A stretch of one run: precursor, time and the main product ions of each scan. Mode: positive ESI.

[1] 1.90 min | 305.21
strong (>30%): 244.95
medium (5-30%): 174.93 222.96 223.96 231.84 245.88 252.92 259.97 260.89 262.93 264.97 274.00 274.94 275.58 276.09 282.85 283.81 284.72 286.02 287.00 288.00 289.08 289.93 295.05 295.62 296.12 296.65 297.29

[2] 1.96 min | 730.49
strong (>30%): 609.06 648.23 669.03 669.86 689.11 698.87 699.69 706.90 709.03 711.15 712.28 714.38
medium (5-30%): 558.15 567.03 588.05 589.56 639.08 639.89 649.28 685.20 686.40 689.92 693.10 703.32 706.04 709.61 710.11 717.48

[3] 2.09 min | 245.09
strong (>30%): 226.91
medium (5-30%): 142.89 146.93 154.83 166.90 178.84 182.97 183.88 184.81 186.95 196.89 198.06 201.88 202.97 208.95 214.91 215.83 216.94 222.79 223.80 224.55 226.00 227.93 230.88 231.98 234.98 235.88 236.70

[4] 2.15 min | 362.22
strong (>30%): 281.00 353.01
medium (5-30%): 272.06 272.98 281.67 300.89 302.90 315.99 316.99 318.99 330.99 331.97 332.86 338.95 339.77 340.43 341.03 341.86 343.02 344.12 345.05 346.08 346.93 348.34 349.35 352.02 353.88
weak (<5%): 350.87

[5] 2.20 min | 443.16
strong (>30%): 272.07 353.07 362.11 413.09 434.09
medium (5-30%): 272.70 353.69 362.86 382.00 382.94 383.84 397.96 399.12 411.84 412.45 413.88 416.20 421.21 421.87 422.39 423.16 424.09 425.11 426.23 427.19 427.93 433.02 434.93

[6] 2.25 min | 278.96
strong (>30%): 218.91 234.95 236.87 250.01 250.99 252.04 256.81 260.00 260.96 261.99 262.98 268.95 269.61 270.25
medium (5-30%): 233.06 236.01 242.79 248.01 248.91 253.90 257.67 263.85 265.06 265.83 266.47 267.10 267.80 278.74

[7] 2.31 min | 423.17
strong (>30%): 344.97 362.93 392.98 405.03
medium (5-30%): 260.92 290.85 302.93 320.91 332.88 342.00 378.00 378.96 380.49 381.01 386.96 392.05 394.04 399.90 401.54 402.33 404.16 406.20 407.28 412.99 413.66 414.18 414.74
weak (<5%): 376.95

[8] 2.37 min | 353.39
strong (>30%): 272.03
medium (5-30%): 263.05 272.78 322.96 323.93 335.01 336.13 337.92 343.13 344.03 344.85
weak (<5%): 308.09 331.74 333.09 334.08

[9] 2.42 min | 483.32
strong (>30%): 392.96 405.02 422.92
medium (5-30%): 320.94 332.96 422.00 423.85 435.96 437.05 438.04 452.04 452.62 453.13 453.91 462.06 462.97 464.21 465.13 466.07 467.10 469.01 473.02 473.86
weak (<5%): 363.04 402.14 459.36 460.95 474.67

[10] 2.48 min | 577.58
strong (>30%): 265.18 266.28 321.24 516.60 517.14 517.88 532.25 537.79 546.36 547.31 548.16 554.18 555.14 555.80 556.42 557.03 557.68 559.07 560.03 567.82
medium (5-30%): 237.13 238.17 239.15 247.24 502.39 503.45 516.04 558.28

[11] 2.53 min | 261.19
strong (>30%): 161.94 174.91 200.82 230.88 239.79 242.89
medium (5-30%): 143.89 159.00 162.91 170.81 171.94 176.00 182.98 202.85 212.94 216.04 218.77 224.76 232.98 239.03 242.03 243.95 245.92 246.94 248.86 251.13 251.98 252.83

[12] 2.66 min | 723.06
strong (>30%): 631.82 640.55 661.51 662.39 691.75 692.84 701.47 702.71 703.81 704.85 707.58
medium (5-30%): 550.97 632.81 641.25 647.85 668.68 676.08 676.90 678.38 681.60 682.25 686.93 695.41 698.88 702.17 705.55 706.36 706.88

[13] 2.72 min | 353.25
strong (>30%): 272.06 344.00
medium (5-30%): 263.00 272.78 322.06 322.96 323.95 331.91 332.84 334.09 335.07 336.14 337.22 339.16 343.09 344.85
weak (<5%): 263.62 291.99 293.02 337.94 338.52

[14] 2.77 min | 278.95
strong (>30%): 218.86 236.85 248.98 251.03 256.83 259.99 260.93 261.99 262.96 263.89 269.01 269.89
medium (5-30%): 176.86 200.93 233.99 235.00 235.97 242.86 247.98 250.03 251.97 254.90 264.83 265.76 266.51 270.58 271.21 278.84

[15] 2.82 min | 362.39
strong (>30%): 281.04 353.07
medium (5-30%): 272.06 272.88 281.79 302.91 331.05 331.99 332.93 340.05 343.03 344.07 344.97 346.05 346.86 347.89 348.96 351.89 352.55 353.70 354.22
weak (<5%): 301.00 316.98 334.03

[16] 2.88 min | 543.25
strong (>30%): 381.01 423.05 481.94 482.97 483.85 512.09 513.01 522.88 523.94 525.10 533.43
medium (5-30%): 362.98 452.85 462.08 498.02 503.49 507.07 511.34 513.68 514.26 519.93 521.68 522.26 526.07 527.11 527.98 532.66 534.43

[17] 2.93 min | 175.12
strong (>30%): 145.90 146.90
medium (5-30%): 128.85 129.97 132.87 147.90 155.86 156.87 157.90 164.90 165.72
weak (<5%): 118.97 158.94

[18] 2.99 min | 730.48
strong (>30%): 589.45
medium (5-30%): 609.05 610.05 638.97 639.64 648.07 648.95 668.91 669.82 670.97 675.31 683.05 684.09 685.37 686.35 689.33 690.14 699.11 699.93 700.65 707.48 709.16 710.01 710.97 711.69 712.43 713.22 714.28

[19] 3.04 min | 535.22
strong (>30%): 362.66 475.13 504.90
medium (5-30%): 362.10 445.01 453.21 454.08 474.06 475.97 489.07 490.04 495.08 498.26 503.61 504.15 505.65 506.21 511.95 514.14 515.08 515.99 517.23 518.32 520.56 524.31 525.18 525.83 526.52

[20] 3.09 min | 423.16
strong (>30%): 344.96 362.92 405.02
medium (5-30%): 260.90 290.97 302.91 320.84 332.92 342.02 363.97 378.04 378.98 380.48 381.03 392.06 392.90 393.80 400.87 401.84 402.69 404.11 406.10 408.02 408.95 412.78 413.58 414.14 414.82

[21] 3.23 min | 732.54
strong (>30%): 590.45 591.46 671.05 672.01 701.05 701.87 713.19
medium (5-30%): 509.15 569.01 611.02 618.08 640.99 649.94 650.82 686.08 688.14 691.17 692.02 692.85 702.88 705.36 710.11 711.16 712.00 714.29 715.41 716.33 719.56

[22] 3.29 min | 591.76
strong (>30%): 279.24 530.51 531.08 531.87 545.06 560.46 561.17 562.07 569.70 570.29 570.88 571.62 572.26 573.14 574.18 575.36 576.33 581.63 582.46
medium (5-30%): 261.24 501.28 510.90 538.88 545.98 546.65 551.04 552.31 577.43

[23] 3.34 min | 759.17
strong (>30%): 587.20 596.24 602.84 668.20 677.28 678.07 698.06 712.00 728.04
medium (5-30%): 425.09 434.16 483.15 506.11 515.18 587.90 597.01 647.22 668.81 699.30 713.06 715.40 718.96 728.82 738.50 739.93 740.59 741.38 743.39

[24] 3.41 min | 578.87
strong (>30%): 265.17 422.98 482.82 542.98
medium (5-30%): 239.08 247.17 266.20 321.25 488.95 497.97 503.45 517.37 518.11 519.02 533.38 547.55 548.41 549.24 555.81 556.51 557.38 558.64 559.53 560.18 561.09 562.44 568.41 569.64

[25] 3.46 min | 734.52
strong (>30%): 592.44 673.19
medium (5-30%): 562.72 591.41 593.50 643.14 652.19 672.33 674.14 686.89 688.04 689.27 690.39 693.26 694.31 697.15 703.08 703.62 704.21 710.88 712.51 713.26 714.08 715.02 715.54 716.32 717.38 718.14

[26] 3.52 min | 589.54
strong (>30%): 423.01 482.87 529.06 542.88 558.01 558.68 559.21 570.00 571.17
medium (5-30%): 237.17 498.15 499.09 507.16 508.01 508.91 515.31 528.13 529.99 544.09 544.93 550.16 559.86 566.13 568.42 569.06 572.20 573.37 579.42

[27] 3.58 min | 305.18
strong (>30%): 244.93 274.10
medium (5-30%): 174.92 222.97 224.00 231.83 245.84 252.96 258.95 259.96 260.94 262.91 264.94 275.06 275.58 276.08 282.17 282.98 283.90 286.03 287.03 288.04 289.00 290.91 295.00 295.61 296.14 296.94

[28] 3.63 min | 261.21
strong (>30%): 200.86 230.90 239.89 242.93
medium (5-30%): 158.90 161.90 170.83 174.94 175.94 182.94 202.88 212.93 216.07 218.82 224.82 231.76 233.00 239.29 242.06 243.96 245.95 246.86 248.63 251.84 252.76
weak (<5%): 188.95 217.04

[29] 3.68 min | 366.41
strong (>30%): 184.94 202.97 305.02 347.04
medium (5-30%): 203.96 306.04 306.98 335.11 335.96 348.03 349.05 356.95

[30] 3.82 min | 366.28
strong (>30%): 184.92 202.94 305.05 347.05
medium (5-30%): 204.03 306.07 335.07 335.91 348.03
weak (<5%): 307.01 356.03 356.71 357.48

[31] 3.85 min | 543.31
strong (>30%): 381.02 422.89 483.03 483.97 511.95 512.93 513.90 522.35 524.02 525.08 533.35
medium (5-30%): 363.08 453.01 462.04 481.99 497.03 498.26 499.23 502.70 507.27 521.61 523.11 526.07 527.12 527.89 528.76 532.51 534.44

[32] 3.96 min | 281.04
strong (>30%): 199.94 250.91 262.96 264.97 271.92
medium (5-30%): 97.94 191.06 219.95 220.86 234.96 235.98 236.99 237.99 239.04 249.94 251.61 252.20 253.04 258.79 259.89 262.02 263.99 266.00 266.96 268.54 270.92 272.77 280.86

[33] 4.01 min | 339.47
strong (>30%): 322.31
medium (5-30%): 278.88 308.45 309.86 317.61 321.08 323.36 329.45 330.31 331.13
weak (<5%): 295.07 309.05 318.75 320.12 325.06

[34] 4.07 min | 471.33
strong (>30%): 410.97 440.07 440.95 441.88 453.11
medium (5-30%): 351.00 380.93 389.97 410.06 411.85 415.19 426.13 426.99 431.57 435.02 448.20 449.91 450.50 451.28 452.16 454.12 455.11 455.76 456.45 461.13 461.65 462.20 462.72

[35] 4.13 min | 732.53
strong (>30%): 590.43 671.05 713.12
medium (5-30%): 509.03 560.51 569.13 589.40 591.54 611.03 641.00 641.69 650.04 657.14 672.07 686.03 688.39 689.38 691.67 700.92 701.58 702.41 710.89 711.74 714.18 715.20 716.50 719.02 722.29

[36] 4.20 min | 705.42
strong (>30%): 533.08 543.02 563.48 564.49 643.59 645.03 659.03 673.72 674.55 675.36 683.72 684.76 686.34 687.29 688.36
medium (5-30%): 525.16 533.66 544.11 585.08 614.09 614.99 644.18 646.00 660.03 664.23 665.21 676.15 685.65

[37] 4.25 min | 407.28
strong (>30%): 286.93 346.94 376.92 388.97
medium (5-30%): 244.95 305.09 316.97 328.96 346.02 347.91 360.93 361.87 364.83 376.05 377.83 379.09 384.79 385.66 386.38 387.12 388.04 390.07 392.34 393.22 397.08 397.61 398.13 398.65

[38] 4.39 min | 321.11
strong (>30%): 260.89 278.66
medium (5-30%): 275.99 290.89 291.88 299.80 302.08 303.03 304.10 311.04 311.96 312.87
weak (<5%): 239.90 305.87

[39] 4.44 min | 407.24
strong (>30%): 286.89 346.97 389.00
medium (5-30%): 244.94 274.96 316.96 328.94 346.03 348.04 360.97 362.23 363.11 364.81 371.13 376.00 376.87 377.81 384.97 385.76 386.40 388.03 389.99 390.98 391.91 393.18 397.08 397.66 398.36

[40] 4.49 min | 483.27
strong (>30%): 392.98 404.97 422.94
medium (5-30%): 321.00 332.94 363.00 401.99 422.03 423.89 437.97 452.03 452.63 453.15 453.89 462.42 463.36 464.13 465.12 466.13 473.06 473.96
weak (<5%): 437.04 443.80 461.42 467.37

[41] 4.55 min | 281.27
strong (>30%): 199.94 250.95 262.95 264.95 265.96 272.00
medium (5-30%): 97.92 190.95 220.95 235.01 235.98 237.04 238.13 250.00 251.59 252.16 252.95 254.01 259.25 259.87 262.00 264.00 267.02 268.79 271.02 272.71
weak (<5%): 178.95 258.64

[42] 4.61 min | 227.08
strong (>30%): 168.90 208.92
medium (5-30%): 128.96 142.88 169.89 186.75 198.93 207.97 210.01 217.22
weak (<5%): 166.99 180.90 196.89 197.95 210.94

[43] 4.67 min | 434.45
strong (>30%): 344.12 353.05 353.84
medium (5-30%): 272.01 272.84 338.95 345.00 372.92 373.93 374.93 388.92 390.04 399.03 403.06 403.61 404.28 405.14 411.92 414.93 416.02 417.03 424.05 424.63 425.17 425.98
weak (<5%): 264.05 412.96 413.74

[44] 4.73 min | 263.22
strong (>30%): 181.95 245.00 253.94
medium (5-30%): 173.00 182.80 190.91 202.91 204.97 212.00 219.05 224.11 227.03 231.02 232.01 232.92 233.90 234.99 236.00 238.98 240.98 241.90 244.04 246.03 248.03 248.82 250.88 253.00 254.82

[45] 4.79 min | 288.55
strong (>30%): 161.93 174.92 270.08
medium (5-30%): 144.03 159.07 171.99 175.99 188.07 257.49 258.07 258.92 266.46 271.12 278.87 279.60 280.10
weak (<5%): 189.08 228.01

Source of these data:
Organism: Rothia mucilaginosa
MS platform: LTQ FT
Sample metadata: material: microbial culture; method: flow-probe liquid microjunction sampling, LTQ FT, MS1
Title: 40 Microbial Strains Worldwide Real-Time Metabolomics Using Flow-Probe Raw Thermo Files
